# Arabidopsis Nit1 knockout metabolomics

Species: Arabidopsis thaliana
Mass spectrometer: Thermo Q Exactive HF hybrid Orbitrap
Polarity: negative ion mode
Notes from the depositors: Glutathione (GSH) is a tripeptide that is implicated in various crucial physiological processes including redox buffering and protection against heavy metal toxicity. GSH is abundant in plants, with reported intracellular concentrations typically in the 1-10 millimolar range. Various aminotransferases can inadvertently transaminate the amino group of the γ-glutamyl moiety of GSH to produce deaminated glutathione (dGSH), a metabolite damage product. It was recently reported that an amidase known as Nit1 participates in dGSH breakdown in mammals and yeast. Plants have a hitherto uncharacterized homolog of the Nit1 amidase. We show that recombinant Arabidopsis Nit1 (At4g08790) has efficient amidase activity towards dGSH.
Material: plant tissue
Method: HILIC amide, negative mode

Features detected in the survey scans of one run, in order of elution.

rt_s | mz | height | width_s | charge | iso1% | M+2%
458 | 89.038 | 2.5e5 | 5 | - | - | -
458 | 294.120 | 9.1e5 | 2 | 1 | 12 | -
459 | 114.055 | 6.3e5 | 6 | - | - | -
459 | 293.099 | 4.7e5 | 3 | - | - | -
459 | 124.006 | 3.1e5 | 3 | - | - | -
459 | 209.049 | 2.8e5 | 4 | - | - | -
459 | 285.083 | 4.0e6 | 2 | 1 | 12 | -
459 | 323.135 | 3.4e6 | 4 | - | - | -
459 | 191.019 | 2.9e6 | 3 | 1 | 7 | -
459 | 168.033 | 2.6e6 | 3 | - | - | -
459 | 129.018 | 2.2e6 | 3 | - | - | -
459 | 437.045 | 1.9e6 | 7 | - | - | -
459 | 422.026 | 1.7e6 | 7 | - | - | -
459 | 133.066 | 1.6e6 | 4 | - | - | -
459 | 195.033 | 1.4e6 | 4 | - | - | -
459 | 193.035 | 1.4e6 | 3 | - | - | -
459 | 146.045 | 1.3e6 | 4 | - | - | -
459 | 160.061 | 1.3e6 | 5 | - | - | -
459 | 338.110 | 1.0e6 | 3 | - | - | -
459 | 172.097 | 9.7e5 | 7 | 1 | 19 | -
459 | 313.130 | 9.2e5 | 3 | 1 | 11 | -
459 | 113.034 | 8.6e5 | 2 | - | - | -
459 | 326.110 | 7.9e5 | 3 | - | - | -
459 | 447.172 | 6.9e5 | 3 | - | - | -
459 | 158.045 | 6.8e5 | 5 | - | - | -
459 | 177.076 | 5.8e5 | 4 | - | - | -
459 | 167.020 | 5.3e5 | 6 | - | - | -
459 | 361.067 | 4.4e5 | 3 | 2 | 23 | -
459 | 194.049 | 4.4e5 | 3 | - | - | -
459 | 132.029 | 3.9e5 | 4 | - | - | -
459 | 102.018 | 3.5e5 | 3 | - | - | -
459 | 219.051 | 2.9e5 | 3 | - | - | -
459 | 403.146 | 2.7e5 | 3 | - | - | -
459 | 301.060 | 2.6e5 | 3 | - | - | -
460 | 87.007 | 2.9e6 | 7 | - | - | -
460 | 325.078 | 1.9e6 | 2 | 1 | 11 | -
460 | 145.013 | 1.6e6 | 3 | - | - | -
460 | 295.067 | 1.3e6 | 3 | 1 | 12 | -
460 | 238.036 | 1.2e6 | 2 | - | - | -
460 | 309.047 | 1.1e6 | 4 | - | - | -
460 | 132.986 | 1.1e6 | 2 | - | - | -
460 | 122.024 | 1.0e6 | 3 | - | - | -
460 | 351.057 | 6.4e5 | 2 | - | - | -
460 | 341.073 | 5.0e5 | 4 | - | - | -
460 | 142.050 | 4.3e5 | 4 | - | - | -
460 | 216.051 | 3.9e5 | 4 | - | - | -
460 | 357.083 | 2.8e5 | 1 | - | - | -
460 | 189.076 | 2.8e5 | 5 | - | - | -
460 | 355.089 | 2.7e5 | 2 | - | - | -
460 | 237.044 | 2.5e5 | 4 | - | - | -
460 | 185.021 | 4.0e6 | 2 | - | - | -
460 | 215.032 | 2.3e6 | 3 | - | - | -
460 | 177.040 | 1.4e6 | 4 | - | - | -
460 | 133.041 | 1.2e6 | 2 | - | - | -
460 | 239.059 | 1.2e6 | 6 | - | - | -
460 | 133.019 | 1.2e6 | 5 | - | - | -
460 | 174.016 | 1.1e6 | 3 | - | - | -
460 | 360.114 | 1.1e6 | 2 | - | - | -
460 | 133.007 | 9.6e5 | 2 | - | - | -
460 | 72.992 | 8.8e5 | 3 | - | - | -
460 | 193.071 | 8.5e5 | 3 | - | - | -
460 | 217.029 | 7.9e5 | 2 | - | - | -
460 | 173.045 | 7.4e5 | 6 | - | - | -
460 | 144.029 | 7.2e5 | 3 | - | - | -
460 | 207.051 | 7.0e5 | 7 | - | - | -
460 | 299.098 | 6.9e5 | 6 | - | - | -
460 | 260.003 | 6.3e5 | 2 | - | - | -
460 | 165.040 | 5.2e5 | 5 | - | - | -
460 | 324.138 | 5.0e5 | 5 | - | - | -
460 | 120.995 | 4.8e5 | 4 | - | - | -
460 | 253.057 | 4.2e5 | 3 | - | - | -
460 | 403.052 | 3.6e5 | 5 | - | - | -
460 | 133.005 | 3.5e5 | 5 | - | - | -
460 | 126.019 | 3.4e5 | 3 | - | - | -
460 | 204.087 | 2.9e5 | 6 | - | - | -
461 | 359.120 | 3.7e6 | 2 | 1 | 9 | -
461 | 209.066 | 2.4e6 | 7 | 1 | 8 | -
461 | 146.965 | 1.3e6 | 1 | - | - | -
461 | 245.043 | 1.2e6 | 2 | - | - | -
461 | 315.094 | 1.2e6 | 3 | - | - | -
461 | 234.023 | 1.0e6 | 4 | - | - | -
461 | 267.055 | 7.7e5 | 7 | - | - | -
461 | 389.130 | 6.3e5 | 3 | - | - | -
461 | 254.015 | 5.8e5 | 3 | - | - | -
461 | 159.029 | 3.6e5 | 2 | - | - | -
461 | 373.135 | 3.5e5 | 3 | - | - | -
461 | 189.996 | 3.4e5 | 2 | - | - | -
461 | 321.081 | 2.4e5 | 4 | - | - | -
461 | 302.073 | 1.5e6 | 3 | 1 | 7 | -
461 | 162.040 | 1.1e6 | 2 | - | - | -
461 | 247.040 | 3.4e5 | 2 | - | - | -
461 | 201.088 | 3.1e5 | 4 | - | - | -
461 | 222.983 | 2.5e5 | 4 | - | - | -
461 | 467.167 | 2.4e5 | 3 | - | - | -
462 | 91.002 | 1.8e6 | 18 | - | - | -
462 | 113.023 | 1.6e6 | 3 | - | - | -
463 | 382.101 | 5.1e5 | 2 | - | - | -
463 | 71.013 | 1.1e6 | 2 | - | - | -
463 | 132.066 | 8.9e5 | 3 | 1 | 6 | -
464 | 309.119 | 9.7e5 | 5 | 1 | 11 | -
464 | 500.142 | 3.4e5 | 2 | 1 | 26 | -
464 | 563.137 | 2.4e5 | 2 | - | - | -
464 | 154.998 | 4.6e5 | 4 | - | - | -
464 | 215.019 | 2.5e5 | 4 | - | - | -
465 | 260.024 | 5.2e5 | 2 | 1 | 13 | -
465 | 203.067 | 4.9e5 | 2 | - | - | -
466 | 217.992 | 1.9e6 | 16 | 1 | 5 | -
466 | 71.013 | 9.3e5 | 3 | - | - | -
466 | 289.018 | 8.1e5 | 12 | - | - | -
466 | 103.002 | 3.8e5 | 7 | - | - | -
466 | 304.068 | 3.2e5 | 2 | 1 | 7 | -
466 | 176.002 | 2.6e5 | 2 | - | - | -
467 | 119.034 | 1.9e6 | 3 | 1 | 5 | 2
467 | 133.007 | 7.9e5 | 14 | - | - | -
468 | 88.039 | 7.7e5 | 2 | - | - | -
468 | 161.045 | 2.7e6 | 5 | 1 | 7 | 1
468 | 119.034 | 2.1e6 | 5 | 1 | 5 | -
468 | 205.035 | 1.3e6 | 4 | 1 | 10 | -
468 | 71.012 | 6.6e5 | 3 | - | - | -
468 | 252.055 | 3.2e5 | 2 | - | - | -
470 | 343.125 | 4.2e5 | 3 | 1 | 15 | -
470 | 133.049 | 2.4e5 | 4 | - | - | -
470 | 360.115 | 4.7e5 | 3 | 1 | 14 | -
470 | 374.094 | 2.9e5 | 4 | - | - | -
470 | 297.119 | 2.6e5 | 4 | 1 | 14 | -
471 | 105.018 | 5.6e5 | 3 | - | - | -
471 | 193.035 | 3.9e5 | 3 | - | - | -
471 | 254.067 | 2.8e5 | 2 | - | - | -
472 | 175.060 | 1.6e6 | 4 | 1 | 8 | -
472 | 133.049 | 9.3e5 | 3 | 1 | 5 | -
472 | 173.008 | 6.7e5 | 2 | - | - | -
472 | 174.040 | 2.7e6 | 4 | 1 | 7 | -
472 | 237.091 | 4.7e5 | 2 | - | - | -
472 | 353.099 | 3.6e5 | 2 | 1 | 21 | -
472 | 506.152 | 3.0e5 | 3 | 1 | 24 | -
473 | 523.142 | 3.1e5 | 3 | 1 | 24 | -
473 | 594.169 | 2.9e5 | 3 | 1 | 25 | -
474 | 337.078 | 7.1e5 | 2 | 1 | 13 | -
474 | 281.088 | 4.8e5 | 2 | 1 | 11 | -
474 | 245.114 | 3.4e5 | 2 | - | - | -
474 | 344.084 | 3.3e5 | 2 | - | - | -
474 | 201.051 | 4.5e5 | 2 | - | - | -
474 | 486.158 | 3.1e5 | 2 | 1 | 20 | -
474 | 348.058 | 2.5e5 | 4 | - | - | -
476 | 159.077 | 1.3e6 | 3 | 1 | 7 | -
476 | 144.029 | 6.4e5 | 3 | - | - | -
476 | 360.115 | 3.1e5 | 4 | 1 | 6 | -
476 | 373.100 | 2.6e5 | 2 | - | - | -
476 | 220.007 | 2.4e5 | 12 | - | - | -
478 | 252.055 | 4.6e5 | 2 | - | - | -
478 | 88.039 | 3.9e6 | 3 | 1 | 3 | -
478 | 130.050 | 3.4e6 | 2 | 1 | 7 | -
478 | 163.060 | 3.3e6 | 3 | 1 | 8 | -
478 | 174.040 | 2.6e6 | 3 | - | - | -
478 | 207.051 | 2.2e6 | 5 | 1 | 7 | 20
478 | 89.023 | 2.2e6 | 4 | 1 | 3 | -
478 | 146.965 | 1.8e6 | 5 | - | - | -
478 | 179.001 | 1.7e6 | 8 | 1 | 8 | -
478 | 71.012 | 1.7e6 | 5 | 1 | 2 | -
478 | 193.071 | 1.1e6 | 9 | - | - | -
478 | 105.018 | 7.0e5 | 3 | - | - | -
478 | 117.018 | 4.5e5 | 3 | - | - | -
478 | 113.023 | 3.6e5 | 4 | - | - | -
478 | 215.115 | 3.6e5 | 2 | - | - | -
478 | 227.997 | 2.9e5 | 2 | - | - | -
478 | 198.038 | 2.7e5 | 2 | - | - | -
478 | 221.049 | 2.7e5 | 3 | - | - | -
479 | 287.052 | 1.8e6 | 3 | 1 | 11 | -
479 | 112.984 | 8.8e5 | 12 | - | - | -
479 | 91.058 | 6.3e5 | 4 | - | - | -
479 | 111.019 | 5.2e5 | 3 | - | - | -
479 | 277.054 | 3.1e5 | 7 | - | - | -
479 | 374.094 | 2.6e5 | 5 | - | - | -
479 | 303.072 | 3.2e6 | 2 | 1 | 14 | -
479 | 128.034 | 1.8e6 | 9 | - | - | -
479 | 417.079 | 1.2e6 | 3 | 1 | 22 | -
479 | 101.023 | 8.5e5 | 5 | 1 | 5 | -
479 | 366.068 | 7.9e5 | 2 | - | - | -
479 | 245.030 | 4.4e5 | 4 | - | - | -
479 | 371.060 | 2.8e5 | 2 | - | - | -
480 | 419.141 | 6.4e5 | 6 | - | - | -
480 | 215.023 | 3.4e5 | 2 | - | - | -
480 | 160.061 | 4.7e5 | 3 | - | - | -
480 | 131.045 | 3.5e5 | 2 | - | - | -
480 | 174.051 | 3.1e5 | 2 | - | - | -
481 | 294.045 | 8.7e5 | 8 | 1 | 8 | -
482 | 101.023 | 7.8e5 | 2 | - | - | -
483 | 329.109 | 3.6e6 | 2 | 1 | 12 | 2
483 | 346.099 | 3.3e6 | 2 | 1 | 12 | 2
483 | 283.104 | 2.4e6 | 3 | 1 | 12 | -
483 | 493.178 | 1.1e6 | 2 | 1 | 23 | -
483 | 146.081 | 8.3e5 | 3 | 1 | 6 | -
483 | 159.077 | 5.8e5 | 3 | - | - | -
483 | 449.152 | 4.2e5 | 4 | - | - | -
483 | 341.091 | 3.8e5 | 2 | - | - | -
483 | 251.077 | 3.8e5 | 2 | - | - | -
483 | 319.080 | 3.6e5 | 2 | - | - | -
483 | 91.002 | 1.9e6 | 21 | - | - | -
484 | 395.096 | 1.3e6 | 3 | 1 | 12 | 10
484 | 183.974 | 2.8e5 | 3 | - | - | -
484 | 302.073 | 1.6e6 | 3 | 1 | 7 | 13
484 | 239.077 | 9.0e5 | 3 | 1 | 10 | -
485 | 351.070 | 1.4e6 | 3 | 1 | 9 | 2
485 | 146.045 | 2.6e5 | 3 | - | - | -
485 | 110.984 | 3.9e6 | 2 | - | - | -
485 | 78.958 | 1.3e6 | 2 | - | - | -
486 | 310.057 | 4.7e5 | 3 | 1 | 17 | -
486 | 222.978 | 6.9e5 | 5 | - | - | -
486 | 225.004 | 6.0e5 | 8 | 1 | 10 | -
486 | 356.953 | 2.8e5 | 4 | - | - | -
487 | 427.118 | 3.6e5 | 2 | - | - | -
487 | 78.958 | 1.4e6 | 5 | - | - | -
487 | 233.078 | 4.7e5 | 2 | 1 | 20 | -
487 | 244.960 | 3.6e5 | 4 | - | - | -
487 | 133.003 | 2.7e5 | 3 | - | - | -
487 | 202.035 | 3.5e6 | 5 | 1 | 8 | -
487 | 223.028 | 2.8e6 | 5 | 1 | 8 | 6
487 | 74.023 | 2.8e6 | 2 | 1 | 2 | -
487 | 295.104 | 1.8e6 | 2 | 1 | 12 | -
487 | 89.023 | 1.4e6 | 11 | - | - | -
487 | 133.040 | 1.1e6 | 4 | - | - | -
487 | 180.059 | 9.4e5 | 4 | 1 | 20 | -
487 | 239.059 | 6.4e5 | 4 | - | - | -
487 | 278.052 | 6.3e5 | 4 | 1 | 20 | -
487 | 285.086 | 6.2e5 | 2 | - | - | -
487 | 72.992 | 5.8e5 | 4 | - | - | -
487 | 193.035 | 4.3e5 | 4 | - | - | -
487 | 184.024 | 4.2e5 | 6 | - | - | -
487 | 389.131 | 3.8e5 | 4 | 1 | 11 | -
487 | 255.000 | 3.4e5 | 6 | - | - | -
487 | 209.078 | 3.2e5 | 4 | - | - | -
487 | 305.045 | 3.1e5 | 4 | - | - | -
487 | 209.120 | 2.7e5 | 4 | - | - | -
487 | 158.045 | 2.6e5 | 2 | - | - | -
487 | 275.065 | 2.5e5 | 3 | - | - | -
487 | 85.028 | 2.4e5 | 4 | - | - | -
488 | 210.070 | 3.1e6 | 4 | 1 | 20 | -
488 | 128.034 | 1.7e6 | 10 | - | - | -
488 | 129.018 | 1.1e6 | 3 | - | - | -
488 | 133.008 | 1.0e6 | 4 | - | - | -
488 | 259.091 | 7.6e5 | 3 | - | - | -
488 | 195.962 | 5.6e5 | 6 | - | - | -
488 | 163.024 | 5.6e5 | 4 | - | - | -
488 | 72.008 | 4.1e5 | 3 | - | - | -
488 | 419.141 | 4.1e5 | 4 | - | - | -
488 | 204.087 | 3.8e5 | 3 | - | - | -
488 | 252.026 | 3.3e5 | 4 | - | - | -
488 | 209.055 | 3.3e5 | 3 | - | - | -
488 | 265.039 | 3.1e5 | 4 | - | - | -
488 | 269.070 | 2.9e5 | 5 | - | - | -
488 | 271.010 | 2.7e5 | 3 | - | - | -
488 | 209.057 | 2.5e5 | 3 | - | - | -
488 | 291.048 | 2.4e5 | 4 | - | - | -
488 | 375.115 | 2.4e5 | 5 | - | - | -
488 | 132.984 | 1.0e6 | 3 | - | - | -
488 | 320.054 | 8.3e5 | 2 | - | - | -
488 | 160.061 | 6.5e5 | 2 | - | - | -
488 | 230.043 | 5.7e5 | 3 | - | - | -
488 | 186.038 | 4.0e5 | 6 | - | - | -
488 | 203.028 | 3.2e5 | 5 | - | - | -
488 | 209.010 | 2.7e5 | 4 | - | - | -
489 | 160.024 | 1.7e6 | 2 | - | - | -
489 | 215.023 | 8.6e5 | 2 | - | - | -
489 | 370.099 | 7.7e5 | 2 | - | - | -
489 | 321.058 | 5.5e5 | 3 | - | - | -
489 | 304.034 | 5.4e5 | 3 | - | - | -
489 | 203.103 | 4.2e5 | 3 | - | - | -
489 | 326.073 | 3.0e5 | 1 | - | - | -
489 | 272.018 | 2.6e5 | 2 | - | - | -
489 | 319.031 | 2.9e5 | 7 | - | - | -
489 | 332.084 | 2.7e5 | 3 | - | - | -
490 | 91.002 | 1.9e6 | 2 | - | - | -
490 | 101.023 | 1.4e6 | 6 | 1 | 5 | -
490 | 286.057 | 3.5e5 | 3 | - | - | -
490 | 205.035 | 3.5e5 | 3 | - | - | -
490 | 138.970 | 1.4e6 | 2 | - | - | -
490 | 94.980 | 2.6e5 | 2 | - | - | -
491 | 243.062 | 5.7e5 | 9 | 1 | 9 | -
491 | 112.984 | 5.3e5 | 5 | - | - | -
491 | 133.040 | 4.1e5 | 4 | - | - | -
492 | 146.965 | 8.7e5 | 6 | - | - | -
492 | 217.992 | 7.9e5 | 6 | 1 | 5 | -
493 | 89.023 | 8.5e5 | 4 | - | - | -
493 | 245.030 | 5.8e5 | 2 | - | - | -
493 | 132.066 | 3.0e6 | 3 | 1 | 5 | -
493 | 210.007 | 2.6e6 | 2 | 1 | 6 | 5
493 | 124.006 | 1.5e6 | 2 | - | - | -
493 | 231.098 | 1.5e6 | 2 | 1 | 8 | -
493 | 166.017 | 1.2e6 | 2 | - | - | -
494 | 312.095 | 1.8e6 | 5 | 1 | 12 | -
494 | 160.061 | 1.3e6 | 3 | 1 | 6 | -
494 | 146.965 | 9.4e5 | 2 | - | - | -
494 | 344.040 | 4.8e5 | 3 | - | - | -
494 | 375.091 | 3.9e5 | 5 | - | - | -
494 | 300.073 | 5.9e5 | 3 | - | - | -
495 | 271.069 | 6.1e5 | 3 | 1 | 12 | 23
495 | 224.077 | 5.0e5 | 5 | - | - | -
495 | 256.083 | 4.6e5 | 3 | 1 | 16 | -
495 | 188.056 | 9.1e5 | 5 | 1 | 7 | -
495 | 291.047 | 3.3e5 | 6 | - | - | -
495 | 133.436 | 2.5e5 | 3 | - | - | -
496 | 255.054 | 2.9e6 | 3 | 1 | 8 | 3
496 | 146.965 | 2.4e6 | 4 | - | - | -
496 | 89.023 | 2.1e6 | 2 | 1 | 4 | -
496 | 207.051 | 2.1e6 | 3 | 1 | 8 | 11
496 | 91.002 | 1.9e6 | 7 | - | - | -
496 | 71.012 | 1.8e6 | 4 | - | - | -
496 | 402.089 | 1.8e6 | 2 | 1 | 12 | -
496 | 175.024 | 1.3e6 | 3 | 1 | 8 | -
496 | 72.992 | 6.6e5 | 4 | - | - | -
496 | 110.984 | 5.7e5 | 5 | - | - | -
496 | 105.018 | 5.0e5 | 3 | - | - | -
496 | 220.046 | 4.0e5 | 2 | - | - | -
496 | 339.093 | 3.9e5 | 2 | - | - | -
496 | 154.998 | 3.7e5 | 2 | - | - | -
496 | 117.018 | 3.6e5 | 3 | - | - | -
496 | 158.045 | 3.1e5 | 3 | - | - | -
496 | 103.002 | 2.9e5 | 6 | - | - | -
496 | 75.007 | 2.7e5 | 4 | - | - | -
496 | 132.592 | 2.7e5 | 3 | - | - | -
496 | 242.052 | 2.7e5 | 3 | - | - | -
496 | 332.084 | 2.7e5 | 3 | - | - | -
496 | 74.023 | 3.4e6 | 3 | - | - | -
496 | 163.060 | 2.2e6 | 3 | 1 | 7 | -
496 | 290.088 | 1.5e6 | 3 | 1 | 11 | -
496 | 174.040 | 9.0e5 | 3 | - | - | -
496 | 254.015 | 6.0e5 | 3 | - | - | -
496 | 376.110 | 5.8e5 | 3 | - | - | -
496 | 241.081 | 4.5e5 | 2 | - | - | -
496 | 258.071 | 4.1e5 | 2 | - | - | -
496 | 239.059 | 3.6e5 | 3 | - | - | -
496 | 236.089 | 2.8e5 | 2 | - | - | -
496 | 384.079 | 2.6e5 | 3 | - | - | -
497 | 202.035 | 3.0e6 | 4 | - | - | -
497 | 193.035 | 1.8e6 | 3 | 1 | 4 | 14
497 | 235.046 | 1.3e6 | 4 | 1 | 10 | 49
497 | 353.036 | 1.2e6 | 6 | 1 | 12 | -
497 | 131.034 | 8.1e5 | 4 | - | - | -
497 | 321.083 | 7.4e5 | 4 | 1 | 10 | -
497 | 112.984 | 7.1e5 | 4 | - | - | -
497 | 335.026 | 6.1e5 | 6 | - | - | -
497 | 374.094 | 5.1e5 | 2 | - | - | -
497 | 248.922 | 4.1e5 | 4 | - | - | -
497 | 220.065 | 3.5e5 | 3 | - | - | -
497 | 233.024 | 3.0e5 | 2 | - | - | -
497 | 308.992 | 3.0e5 | 3 | - | - | -
497 | 148.032 | 2.5e5 | 4 | - | - | -
497 | 187.941 | 1.9e6 | 8 | - | - | -
497 | 515.210 | 1.3e6 | 2 | - | - | -
497 | 245.114 | 4.5e5 | 3 | - | - | -
497 | 229.937 | 4.2e5 | 7 | - | - | -
498 | 607.174 | 3.6e5 | 2 | - | - | -
498 | 552.187 | 7.7e5 | 4 | - | - | -
498 | 515.162 | 4.6e5 | 2 | - | - | -
498 | 522.176 | 2.8e5 | 4 | - | - | -
499 | 91.002 | 1.8e6 | 4 | - | - | -
499 | 281.088 | 6.0e5 | 3 | - | - | -
499 | 623.205 | 4.0e5 | 3 | - | - | -
499 | 505.178 | 3.7e5 | 4 | - | - | -
499 | 460.167 | 3.5e5 | 4 | - | - | -
499 | 75.914 | 2.6e5 | 3 | - | - | -
500 | 491.162 | 2.6e6 | 3 | 1 | 21 | 5
500 | 477.148 | 1.5e6 | 4 | 1 | 26 | -
500 | 96.778 | 1.4e6 | 3 | - | - | -
500 | 101.026 | 7.5e5 | 4 | - | - | -
500 | 96.780 | 7.0e5 | 3 | - | - | -
500 | 61.986 | 6.3e5 | 5 | - | - | -
500 | 729.232 | 5.5e5 | 2 | - | - | -
500 | 85.277 | 4.6e5 | 3 | - | - | -
500 | 101.028 | 3.7e5 | 4 | - | - | -
500 | 551.184 | 4.0e6 | 4 | - | - | -
500 | 128.034 | 2.1e6 | 13 | - | - | -
500 | 160.061 | 2.0e6 | 3 | 1 | 8 | -
500 | 533.136 | 1.9e6 | 4 | 1 | 20 | -
500 | 502.178 | 1.8e6 | 2 | 1 | 15 | -
500 | 521.173 | 1.7e6 | 4 | - | - | -
500 | 311.099 | 1.5e6 | 2 | - | - | -
500 | 453.102 | 1.3e6 | 2 | 1 | 19 | 82
500 | 663.200 | 1.1e6 | 2 | 1 | 32 | -
500 | 549.168 | 8.3e5 | 4 | 1 | 25 | -
500 | 232.931 | 6.9e5 | 7 | - | - | -
500 | 431.104 | 5.2e5 | 4 | - | - | -
500 | 439.087 | 3.5e5 | 4 | - | - | -
500 | 524.160 | 3.2e5 | 1 | - | - | -
500 | 227.937 | 3.1e5 | 8 | - | - | -
500 | 301.020 | 2.7e5 | 6 | - | - | -
500 | 471.076 | 2.5e5 | 5 | - | - | -
500 | 577.163 | 2.5e5 | 5 | - | - | -
501 | 134.017 | 3.2e6 | 2 | - | - | -
501 | 588.156 | 7.7e5 | 3 | 1 | 31 | -
501 | 604.129 | 2.6e5 | 3 | - | - | -
501 | 345.083 | 6.8e5 | 2 | 1 | 14 | -
502 | 192.069 | 4.5e5 | 2 | 1 | 11 | -
502 | 226.039 | 5.8e5 | 3 | - | - | -
503 | 313.114 | 3.9e6 | 3 | 1 | 13 | 2
503 | 359.120 | 2.6e6 | 3 | 1 | 12 | 3
503 | 538.179 | 7.2e5 | 2 | 1 | 24 | -
503 | 89.023 | 6.2e5 | 3 | - | - | -
503 | 479.162 | 5.7e5 | 2 | 1 | 18 | -
503 | 447.136 | 5.4e5 | 3 | 1 | 16 | -
